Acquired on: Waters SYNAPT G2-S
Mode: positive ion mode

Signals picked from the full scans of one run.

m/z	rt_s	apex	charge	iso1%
811.5923	1371	9.4e2	-	-
788.6134	1371	8.9e2	-	-
732.1347	1371	7.4e2	-	-
679.4401	1371	7.3e2	-	-
705.4860	1371	5.8e2	-	-
432.2787	1371	5.5e2	-	-
336.6910	1371	5.0e2	-	-
786.6071	1371	4.9e2	-	-
119.0879	1371	4.6e2	-	-
345.1678	1371	4.0e2	-	-
845.7011	1374	2.2e3	-	-
816.6445	1374	1.5e3	-	-
787.5918	1374	1.0e3	-	-
335.1196	1374	5.3e2	-	-
372.6567	1374	5.3e2	-	-
718.5174	1374	5.1e2	-	-
774.5757	1374	5.1e2	-	-
705.1320	1379	2.6e3	-	-
413.2644	1379	9.8e2	-	-
349.1855	1379	9.5e2	-	-
437.2043	1379	7.0e2	-	-
649.4258	1379	6.7e2	-	-
801.6403	1379	6.5e2	-	-
709.1243	1379	5.4e2	-	-
374.3425	1379	5.3e2	-	-
437.2354	1379	4.1e2	-	-
374.6547	1379	3.8e2	-	-
701.4168	1383	1.2e3	-	-
763.2093	1383	9.5e2	-	-
360.9574	1383	5.5e2	-	-
719.5184	1383	5.5e2	-	-
430.2425	1383	5.3e2	-	-
182.1729	1383	5.1e2	-	-
429.2955	1383	5.0e2	-	-
271.1509	1383	4.8e2	-	-
804.6623	1383	4.7e2	-	-
731.1417	1386	1.0e3	-	-
707.1365	1386	1.0e3	-	-
763.2218	1386	8.4e2	-	-
829.6742	1391	1.1e3	-	-
